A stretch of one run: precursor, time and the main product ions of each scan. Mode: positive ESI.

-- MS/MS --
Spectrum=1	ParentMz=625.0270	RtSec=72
393.9699 (27)
455.9865 (28)
475.9920 (29)
477.9925 (49)
540.0055 (145)
541.0071 (25)
558.0175 (38)
622.0289 (999)
623.0323 (181)

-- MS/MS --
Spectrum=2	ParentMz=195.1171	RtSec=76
79.0529 (72)
107.0486 (409)
108.0488 (51)
117.0275 (113)
118.9216 (86)
120.0819 (88)
120.9517 (51)
135.0439 (999)
136.0480 (160)
138.9588 (139)
140.9482 (86)
151.0756 (79)
154.0681 (113)
165.9018 (86)
176.9881 (97)
178.9217 (120)
182.9023 (88)
185.9414 (95)
186.9353 (69)

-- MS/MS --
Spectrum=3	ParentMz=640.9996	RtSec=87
160.0061 (478)
243.9285 (405)
298.9147 (767)
301.8534 (565)
319.9908 (550)
343.9207 (637)
366.8724 (521)
442.9341 (449)
473.2213 (362)
490.3226 (608)
532.8960 (405)
540.0027 (608)
541.7421 (507)
542.0297 (449)
543.6384 (579)
563.0109 (362)
576.8170 (362)
577.6813 (796)
578.8242 (492)
601.9371 (362)
602.0162 (999)
606.4122 (507)
622.0320 (290)

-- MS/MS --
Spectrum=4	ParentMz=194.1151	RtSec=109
84.9358 (39)
86.9537 (42)
90.9030 (38)
100.9274 (33)
105.0710 (43)
107.0487 (554)
108.0542 (30)
108.8867 (33)
108.9981 (38)
109.0551 (42)
110.9208 (52)
112.9895 (56)
117.0341 (44)
118.9251 (62)
135.0435 (999)
142.9612 (38)
143.9674 (36)
148.9763 (44)
151.9652 (32)
164.8773 (46)
164.9866 (80)
168.9225 (127)
170.9641 (53)
178.9214 (51)
186.9385 (34)
190.9193 (72)

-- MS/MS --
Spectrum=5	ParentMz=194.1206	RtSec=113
82.9359 (52)
84.9572 (47)
97.9906 (41)
100.9436 (47)
100.9679 (42)
105.0685 (55)
107.0488 (959)
108.0519 (187)
123.1140 (50)
124.9908 (50)
134.9988 (39)
135.0458 (999)
136.0501 (137)
137.0410 (53)
141.9697 (72)
143.0101 (77)
147.9574 (63)
148.1119 (63)
149.9035 (60)
154.0686 (55)
162.9180 (75)
165.1044 (68)
168.9210 (195)
176.9292 (52)
184.9530 (46)
186.9301 (107)
188.9739 (64)
189.0868 (58)

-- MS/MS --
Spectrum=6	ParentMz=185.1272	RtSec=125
82.0628 (72)
84.9582 (126)
90.9495 (99)
92.0546 (91)
97.9683 (999)
98.9675 (47)
100.9284 (60)
113.9640 (466)
116.9299 (95)
116.9695 (107)
118.9424 (408)
123.9489 (41)
128.9353 (74)
131.9727 (377)
136.9535 (144)
140.9539 (91)
141.9543 (72)
146.9335 (82)
148.9705 (45)
150.9556 (54)
156.9747 (99)
161.0436 (93)
166.9632 (82)
176.9812 (113)

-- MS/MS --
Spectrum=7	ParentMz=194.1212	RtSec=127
84.0464 (128)
85.9469 (75)
90.0485 (67)
100.9302 (65)
105.0686 (55)
107.0490 (636)
110.0596 (87)
116.9611 (69)
118.9030 (43)
131.9754 (126)
135.0442 (999)
135.0997 (45)
136.0730 (61)
137.0474 (69)
139.9413 (61)
141.9596 (89)
143.0318 (91)
149.1089 (99)
156.9601 (75)
168.9266 (53)
178.0256 (55)
188.9208 (75)

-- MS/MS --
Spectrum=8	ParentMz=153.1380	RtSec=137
76.9281 (117)
82.0650 (70)
91.0518 (67)
96.0801 (135)
99.0873 (70)
101.0359 (59)
107.0888 (73)
111.0928 (63)
123.1057 (52)
125.1081 (62)
126.1059 (36)
133.9987 (44)
153.1405 (999)

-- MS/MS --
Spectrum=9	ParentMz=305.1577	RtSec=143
82.0270 (71)
84.0811 (287)
98.0935 (68)
111.0525 (75)
129.1037 (137)
133.0198 (75)
137.9661 (101)
139.0425 (111)
144.0851 (83)
160.9245 (47)
164.9194 (66)
167.0031 (88)
177.8823 (64)
180.8830 (53)
189.0431 (92)
204.9050 (103)
209.1172 (120)
227.0570 (122)
236.9103 (111)
252.9019 (60)
261.0924 (101)
263.9085 (169)
271.0848 (75)
277.8528 (86)
283.8898 (64)
293.1588 (81)
300.9171 (111)
305.1546 (999)

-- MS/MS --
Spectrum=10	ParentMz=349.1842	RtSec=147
81.0418 (65)
84.0814 (138)
93.0439 (54)
105.0338 (60)
112.0880 (69)
129.1038 (107)
135.0107 (74)
157.1235 (54)
175.0332 (67)
180.9738 (54)
191.0324 (64)
205.9185 (65)
206.9295 (54)
225.0499 (69)
233.8472 (58)
241.0577 (54)
247.9300 (129)
270.8979 (73)
276.9321 (54)
286.0789 (58)
292.8834 (60)
301.9046 (91)
306.8928 (69)
308.9178 (87)
319.0027 (69)
327.1875 (62)
341.7547 (58)
349.1861 (999)

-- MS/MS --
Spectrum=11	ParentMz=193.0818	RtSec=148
77.0343 (38)
82.0620 (47)
90.9037 (56)
97.9678 (49)
102.9705 (57)
107.0497 (245)
117.0303 (44)
118.9494 (72)
135.0432 (999)
136.0479 (169)
146.0700 (52)
150.9370 (68)
154.9648 (62)
169.0911 (96)

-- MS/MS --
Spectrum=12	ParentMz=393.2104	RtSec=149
84.0801 (82)
112.9704 (55)
119.9866 (62)
131.9733 (47)
143.1245 (103)
149.0136 (47)
156.8891 (49)
169.0173 (45)
174.0477 (64)
186.8980 (49)
193.0635 (51)
194.8612 (48)
209.0269 (66)
213.8703 (66)
226.0042 (57)
239.0604 (51)
245.9191 (84)
261.0701 (47)
261.9109 (47)
274.9251 (47)
276.9849 (56)
279.8368 (47)
279.9736 (55)
293.0024 (47)
298.9835 (56)
328.8756 (70)
373.9734 (48)
393.2099 (999)

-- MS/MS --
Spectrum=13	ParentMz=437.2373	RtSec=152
84.0813 (140)
129.0979 (60)
174.9996 (45)
193.0510 (50)
193.0825 (57)
194.1015 (58)
210.9174 (58)
230.9595 (70)
231.0923 (45)
239.0672 (73)
243.1207 (53)
245.9287 (73)
254.8416 (47)
284.8922 (76)
288.0811 (72)
292.1721 (58)
302.8415 (55)
307.3512 (82)
307.8206 (60)
318.9067 (91)
331.1598 (50)
334.2809 (54)
335.8927 (120)
369.8508 (51)
384.1347 (58)
393.8320 (50)
394.2040 (44)
437.2388 (999)

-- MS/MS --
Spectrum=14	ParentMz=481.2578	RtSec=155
82.9428 (96)
84.0469 (127)
84.9580 (72)
102.0538 (85)
127.0423 (116)
142.9514 (109)
155.0815 (85)
202.9638 (83)
203.1176 (114)
226.0431 (83)
245.9245 (98)
275.1574 (101)
278.8983 (96)
285.9604 (96)
290.0217 (78)
293.8996 (140)
296.9555 (135)
304.8991 (85)
313.8336 (106)
331.0039 (83)
342.3754 (106)
358.8552 (106)
360.8166 (119)
383.8093 (119)
395.7969 (111)
398.8441 (104)
399.9760 (91)
481.2601 (999)

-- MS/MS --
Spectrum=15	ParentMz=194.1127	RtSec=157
101.9868 (54)
107.0489 (607)
113.9635 (82)
114.9141 (72)
115.9563 (48)
118.9524 (50)
121.0234 (73)
130.0623 (69)
134.0672 (69)
135.0436 (999)
136.0452 (103)
139.0727 (68)
140.9575 (76)
152.9303 (57)
156.8901 (48)
159.0792 (51)
168.0258 (46)
172.9510 (47)
184.9520 (57)
192.0604 (59)
194.1146 (103)

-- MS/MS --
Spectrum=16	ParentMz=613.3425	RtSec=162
84.0804 (64)
129.1043 (70)
158.9652 (92)
189.0707 (76)
192.9350 (68)
206.9323 (106)
214.9142 (73)
222.8956 (56)
270.9667 (102)
305.0218 (57)
310.9165 (64)
328.8884 (59)
342.8498 (66)
362.6807 (68)
364.0063 (75)
373.2552 (85)
388.0656 (83)
391.0566 (57)
392.8895 (104)
427.2196 (96)
430.8594 (64)
433.1573 (59)
444.8612 (57)
460.2123 (61)
497.3018 (68)
587.7557 (94)
610.3150 (57)
613.3426 (999)

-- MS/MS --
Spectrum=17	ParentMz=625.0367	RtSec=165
393.9736 (26)
413.9793 (21)
455.9869 (30)
475.9915 (29)
477.9888 (43)
540.0059 (116)
558.0163 (30)
622.0292 (999)
623.0328 (186)

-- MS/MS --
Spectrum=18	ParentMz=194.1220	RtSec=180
76.9256 (45)
81.0695 (60)
82.9337 (58)
92.9687 (32)
93.9673 (58)
95.0511 (38)
102.9439 (41)
102.9684 (49)
103.0354 (36)
105.0675 (35)
107.0490 (999)
109.0752 (50)
115.0581 (50)
133.1037 (61)
134.9481 (66)
134.9795 (33)
135.0444 (920)
136.0396 (38)
136.9252 (36)
137.0261 (35)
147.9991 (39)
149.0101 (41)
164.9257 (44)
168.9288 (68)
170.9826 (53)
176.0216 (45)
178.9210 (52)
188.9733 (34)

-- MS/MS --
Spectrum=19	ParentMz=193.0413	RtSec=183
77.0368 (70)
84.9604 (49)
91.0534 (44)
98.0628 (73)
102.9496 (78)
107.0477 (507)
107.9450 (98)
114.9694 (46)
116.9594 (56)
124.9916 (73)
133.0647 (71)
135.0437 (999)
136.0428 (110)
136.9270 (70)
143.0871 (66)
152.0849 (49)

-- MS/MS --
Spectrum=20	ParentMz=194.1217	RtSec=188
80.9914 (40)
84.9401 (36)
84.9586 (153)
90.9009 (36)
98.0583 (40)
99.9831 (48)
105.0712 (84)
107.0485 (294)
113.9411 (61)
113.9616 (31)
116.0029 (34)
117.0655 (47)
118.9442 (51)
121.0855 (45)
124.1100 (43)
135.0434 (999)
151.0455 (52)
151.1000 (48)
153.0029 (53)
179.0315 (40)

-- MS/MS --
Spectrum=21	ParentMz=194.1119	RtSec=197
76.9260 (80)
98.9819 (110)
105.0705 (165)
107.0481 (778)
107.9279 (75)
114.8992 (47)
116.0062 (101)
123.9664 (89)
123.9940 (127)
130.9249 (153)
135.0446 (999)
136.0082 (59)
136.0441 (71)
151.0060 (59)
169.1367 (85)

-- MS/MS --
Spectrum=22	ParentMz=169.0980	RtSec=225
84.9589 (999)
86.9619 (85)
88.9765 (92)
102.9689 (243)
115.0529 (107)
115.9776 (85)
116.9655 (75)
125.0249 (87)
130.0087 (151)

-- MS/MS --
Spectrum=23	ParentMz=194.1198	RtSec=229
84.9570 (81)
85.9500 (118)
98.0618 (67)
105.0407 (79)
105.0684 (171)
107.0480 (626)
108.0536 (76)
124.0071 (58)
132.9286 (84)
135.0437 (999)
135.0909 (56)
136.0461 (216)
156.9544 (51)
163.0474 (118)
180.0088 (98)
192.0977 (67)
194.1236 (47)

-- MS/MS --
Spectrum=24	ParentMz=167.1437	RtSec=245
84.9587 (999)
86.9608 (69)
103.0555 (169)
105.0336 (55)
120.0796 (313)
120.9778 (40)
121.0861 (100)
124.0978 (98)
134.9429 (40)
139.1199 (58)
143.9983 (36)
162.0041 (45)

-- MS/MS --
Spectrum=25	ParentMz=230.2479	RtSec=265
88.9691 (76)
95.0858 (93)
104.9535 (65)
118.9374 (89)
120.0540 (80)
124.0852 (82)
144.9918 (65)
163.0033 (156)
176.8883 (43)
176.9414 (72)
178.9361 (87)
181.1034 (97)
211.0376 (104)
212.2324 (78)
230.2504 (999)

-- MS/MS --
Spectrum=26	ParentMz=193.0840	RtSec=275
95.0492 (54)
102.9468 (112)
107.0488 (381)
108.0703 (97)
118.9206 (112)
124.9685 (143)
125.0686 (89)
131.0014 (77)
131.0730 (89)
132.9263 (54)
133.0619 (92)
135.0435 (999)
136.0464 (82)
137.0765 (123)
160.9018 (118)
166.9886 (82)
179.0806 (77)
188.9620 (128)
191.1342 (92)

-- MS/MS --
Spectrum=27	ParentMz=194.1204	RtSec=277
83.9505 (59)
90.9049 (63)
97.9931 (37)
106.0666 (54)
107.0500 (325)
113.9418 (48)
117.9313 (54)
132.9048 (62)
135.0436 (999)
136.0469 (59)
137.0896 (49)
152.9518 (68)
154.1311 (51)
177.1418 (44)
184.9337 (84)
192.1399 (45)

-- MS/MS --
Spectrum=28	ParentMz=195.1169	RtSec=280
84.9500 (58)
93.0702 (89)
107.0503 (999)
111.0596 (69)
121.0674 (75)
123.0820 (73)
135.0430 (939)
136.0452 (66)
136.9193 (81)
137.0454 (98)
151.1116 (73)
152.9546 (81)
154.9622 (60)
170.9676 (108)
175.0395 (71)
184.0783 (98)

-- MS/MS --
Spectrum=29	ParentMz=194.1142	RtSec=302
84.9579 (127)
103.9510 (64)
107.0490 (693)
109.9611 (93)
111.0938 (68)
121.1024 (78)
135.0443 (999)
135.1158 (82)
136.0531 (103)
141.0221 (93)
164.9860 (62)
165.1008 (78)
192.0341 (60)

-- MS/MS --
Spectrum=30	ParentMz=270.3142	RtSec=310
102.1250 (65)
102.9722 (73)
132.9292 (60)
134.9275 (46)
136.9232 (79)
182.0934 (68)
186.2227 (441)
187.2259 (93)
208.9560 (46)
209.8891 (62)
213.9299 (62)
254.2457 (67)
268.2938 (60)
270.3136 (999)

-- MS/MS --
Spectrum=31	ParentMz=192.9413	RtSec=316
84.9374 (55)
93.0196 (77)
97.9673 (77)
97.9952 (98)
106.0732 (82)
107.0481 (896)
108.0535 (96)
109.0117 (70)
133.0732 (72)
135.0436 (999)
136.0490 (96)
140.9525 (103)
145.1024 (118)
147.0922 (108)
151.0607 (74)
155.9967 (98)
162.9235 (67)
166.0335 (67)
177.1308 (74)

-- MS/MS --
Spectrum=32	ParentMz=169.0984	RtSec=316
84.9593 (999)
87.9550 (77)
102.9701 (67)
106.9032 (69)
112.9656 (53)
121.0861 (115)
126.0564 (65)
167.0767 (73)

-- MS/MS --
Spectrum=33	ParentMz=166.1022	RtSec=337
77.0381 (48)
80.9466 (51)
84.9588 (999)
85.9606 (72)
88.9532 (61)
91.0531 (82)
102.9731 (68)
103.0547 (133)
107.0590 (66)
118.9693 (85)
120.0773 (56)
121.0806 (72)
123.0772 (89)
124.0903 (177)
149.0467 (65)
149.1203 (85)
149.9782 (73)

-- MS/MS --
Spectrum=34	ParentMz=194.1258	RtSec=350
76.9278 (45)
77.0363 (63)
79.0541 (42)
104.9995 (64)
107.0484 (648)
108.0553 (70)
121.0634 (55)
135.0444 (999)
136.0471 (86)
136.9176 (50)
136.9558 (130)
179.0019 (61)
179.9700 (58)
181.1558 (55)

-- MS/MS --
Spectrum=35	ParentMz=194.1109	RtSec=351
83.0597 (34)
95.0850 (45)
106.8807 (64)
107.0486 (517)
119.0717 (57)
135.0441 (999)
135.0911 (50)
136.0498 (44)
145.9302 (36)
152.9494 (32)
164.9581 (53)
179.0639 (62)
181.9559 (71)

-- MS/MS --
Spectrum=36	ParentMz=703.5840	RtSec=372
83.0616 (68)
90.9759 (41)
125.0014 (46)
158.9665 (76)
159.0743 (48)
184.0737 (999)
185.0771 (119)
213.0834 (38)
222.9393 (49)
226.9537 (151)
296.8816 (39)
319.2335 (54)
331.9659 (45)
336.9413 (71)
340.9812 (43)
362.9196 (35)
364.8676 (37)
367.8976 (41)
429.9813 (38)
437.2018 (77)
440.8613 (35)
491.2836 (50)
635.8583 (35)
636.9824 (44)
644.0013 (65)
647.1164 (37)
667.0913 (35)
703.5765 (74)

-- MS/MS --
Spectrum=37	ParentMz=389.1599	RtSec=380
91.0540 (74)
92.0578 (60)
102.0932 (163)
123.1189 (85)
154.9405 (78)
158.9800 (87)
165.0709 (140)
184.0736 (145)
186.9500 (123)
193.0716 (96)
211.0230 (303)
229.0372 (326)
230.0408 (152)
233.0508 (85)
239.0316 (82)
244.9368 (67)
247.0450 (999)
248.0482 (190)
269.0477 (96)
287.0579 (390)
289.1391 (96)
298.2884 (98)
305.0657 (105)
306.0676 (125)
319.2408 (132)
323.0748 (227)
343.1973 (136)
387.2313 (69)

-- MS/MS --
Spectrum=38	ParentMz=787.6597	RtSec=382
146.9852 (55)
173.0168 (57)
174.9517 (179)
184.0729 (999)
185.0794 (71)
186.0598 (75)
200.9549 (55)
226.9447 (69)
264.2723 (106)
292.2917 (69)
295.2629 (88)
310.9255 (71)
340.9031 (57)
375.9292 (55)
377.2352 (144)
378.9152 (362)
378.9889 (80)
402.8242 (75)
404.9134 (55)
420.8782 (73)
460.8674 (55)
527.2302 (87)
559.2908 (57)
562.8062 (71)
587.1567 (76)
621.4500 (87)
654.7376 (57)
696.9898 (75)

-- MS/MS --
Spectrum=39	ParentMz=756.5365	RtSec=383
86.0952 (52)
98.9852 (62)
106.9661 (70)
108.0796 (73)
120.9855 (65)
146.9815 (224)
148.9869 (72)
158.9647 (60)
184.0737 (999)
215.9917 (80)
216.9270 (54)
226.9507 (103)
234.9177 (89)
281.9904 (57)
285.0413 (54)
317.2035 (59)
352.9120 (72)
373.1543 (59)
419.0997 (56)
421.8875 (57)
494.8238 (56)
505.9613 (67)
551.5000 (73)
552.4993 (99)
573.4919 (65)
574.5031 (86)
697.4764 (105)
715.2539 (60)

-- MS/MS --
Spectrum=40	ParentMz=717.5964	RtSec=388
106.9634 (76)
125.0003 (41)
128.9550 (73)
158.9615 (41)
174.9562 (36)
184.0731 (999)
185.0786 (133)
186.0819 (73)
200.9500 (56)
204.0857 (51)
239.2308 (40)
242.8652 (42)
242.9232 (35)
242.9597 (46)
310.9252 (60)
322.0904 (38)
332.9159 (39)
334.8595 (40)
339.2942 (40)
378.2508 (47)
378.9164 (149)
530.8792 (40)
575.5155 (47)
577.5162 (68)
578.5072 (99)
680.2001 (39)
701.4878 (74)
714.4308 (49)

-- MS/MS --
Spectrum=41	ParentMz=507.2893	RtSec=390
124.0428 (74)
184.8908 (70)
208.0639 (51)
252.9885 (93)
253.8845 (89)
284.8458 (74)
302.2816 (51)
303.2039 (106)
308.2012 (78)
309.1688 (76)
325.0529 (49)
339.1620 (101)
347.7880 (49)
357.7672 (97)
380.2226 (57)
387.2778 (82)
421.9853 (82)
425.1413 (57)
437.2066 (74)
438.2200 (59)
465.2693 (129)
504.3698 (82)
505.3732 (85)
507.2910 (999)

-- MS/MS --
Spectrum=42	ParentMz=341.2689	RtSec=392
131.0114 (45)
134.0959 (100)
179.1075 (95)
185.0697 (118)
301.1399 (79)
301.2194 (84)
302.1414 (75)
339.2371 (82)
339.3436 (82)
341.2654 (999)

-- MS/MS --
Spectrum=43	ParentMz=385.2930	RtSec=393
89.0585 (24)
133.0144 (22)
149.0457 (52)
167.0575 (72)
184.0711 (28)
186.0836 (37)
189.0462 (35)
191.0733 (45)
207.0331 (115)
209.0116 (30)
213.0586 (32)
217.1079 (35)
223.0665 (150)
225.0435 (307)
227.0313 (21)
264.2672 (36)
265.0215 (33)
281.0542 (56)
283.0284 (52)
287.0598 (33)
299.0643 (194)
316.1896 (33)
382.4311 (27)
385.2938 (999)

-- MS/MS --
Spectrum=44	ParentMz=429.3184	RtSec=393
90.9746 (117)
128.9555 (44)
142.0315 (25)
158.0931 (19)
158.9634 (190)
174.1353 (22)
224.8855 (26)
226.9467 (21)
243.1740 (30)
293.1882 (17)
311.2892 (32)
324.3210 (56)
359.0924 (23)
388.2280 (22)
429.3176 (999)

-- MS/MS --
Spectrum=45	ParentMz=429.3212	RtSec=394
81.0691 (34)
90.9764 (318)
128.9559 (36)
158.9638 (160)
168.0590 (38)
178.9775 (35)
185.8959 (31)
224.8777 (21)
226.9500 (129)
227.1423 (35)
297.1525 (47)
309.1128 (26)
329.1590 (21)
341.1575 (24)
372.2804 (26)
375.4301 (32)
404.9349 (38)
429.3192 (999)

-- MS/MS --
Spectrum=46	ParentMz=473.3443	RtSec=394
148.1217 (58)
200.9518 (306)
201.9604 (38)
202.2121 (46)
211.9317 (44)
233.1894 (43)
235.0564 (51)
250.0087 (81)
265.0058 (40)
266.9738 (35)
269.9516 (50)
272.9668 (63)
285.2982 (28)
301.1411 (47)
350.6945 (51)
398.1708 (54)
415.2932 (104)
418.2874 (57)
453.2604 (51)
471.3501 (46)
473.3451 (999)

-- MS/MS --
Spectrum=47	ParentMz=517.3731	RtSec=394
128.9540 (187)
158.9607 (84)
169.1114 (104)
175.1169 (93)
176.0649 (78)
184.8964 (105)
200.9553 (47)
224.8888 (40)
250.1297 (56)
265.2163 (118)
315.1880 (40)
389.2272 (67)
466.9917 (36)
517.3764 (999)

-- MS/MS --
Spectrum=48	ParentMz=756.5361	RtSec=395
83.0832 (66)
86.0961 (78)
90.9759 (45)
109.1020 (40)
138.0563 (38)
146.9821 (508)
148.9854 (40)
184.0730 (999)
185.0788 (104)
209.0182 (37)
216.9171 (41)
216.9435 (73)
239.2336 (64)
287.0152 (39)
336.9277 (44)
352.8000 (46)
352.9178 (39)
361.2490 (44)
404.9041 (52)
465.1633 (37)
551.5070 (118)
554.5118 (39)
570.5305 (58)
573.4878 (178)
661.6087 (46)
697.4740 (247)
698.4805 (95)
712.9851 (41)

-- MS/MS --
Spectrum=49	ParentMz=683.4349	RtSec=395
90.9752 (88)
158.9662 (126)
182.8953 (81)
211.0166 (93)
216.9570 (93)
226.9423 (81)
276.1588 (78)
293.3016 (68)
310.9260 (81)
324.2331 (88)
326.9088 (76)
338.8988 (111)
343.1344 (83)
352.9071 (76)
383.2865 (81)
410.0915 (68)
431.8331 (78)
460.1874 (121)
481.2230 (68)
497.3485 (78)
524.8199 (98)
553.3752 (103)
584.2457 (73)
613.2853 (98)
668.4581 (103)
672.7792 (78)
680.3991 (101)
683.4325 (999)

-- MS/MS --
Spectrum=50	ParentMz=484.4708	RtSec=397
90.0879 (102)
102.0881 (89)
141.0348 (111)
184.8865 (94)
228.2001 (136)
228.2356 (293)
229.2380 (83)
231.0660 (77)
246.2418 (105)
255.2363 (559)
256.2627 (542)
283.2607 (999)
283.3187 (144)
284.2659 (160)
305.8180 (125)
311.3062 (94)
327.1702 (61)
345.2340 (86)
371.2376 (86)
400.1728 (105)
438.2318 (100)
465.3873 (91)
474.8106 (185)
482.3409 (86)
482.4817 (72)

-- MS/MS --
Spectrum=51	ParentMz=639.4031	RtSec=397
184.8890 (141)
185.0715 (128)
191.0665 (82)
200.9540 (268)
224.9026 (104)
226.9507 (236)
252.8728 (128)
258.0419 (85)
264.2712 (82)
265.2685 (90)
268.8650 (101)
272.9309 (106)
280.9183 (109)
285.0066 (98)
336.9260 (98)
346.7870 (93)
349.0547 (90)
350.8799 (128)
370.0581 (96)
378.2496 (101)
443.2560 (85)
473.2061 (104)
476.0572 (128)
621.1327 (98)
622.1593 (173)
637.0977 (114)
637.3650 (146)
639.4062 (999)

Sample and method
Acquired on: maXis
Study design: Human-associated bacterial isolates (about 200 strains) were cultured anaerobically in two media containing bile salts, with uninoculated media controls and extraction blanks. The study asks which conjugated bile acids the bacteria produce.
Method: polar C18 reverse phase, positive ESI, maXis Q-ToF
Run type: blank
Dataset: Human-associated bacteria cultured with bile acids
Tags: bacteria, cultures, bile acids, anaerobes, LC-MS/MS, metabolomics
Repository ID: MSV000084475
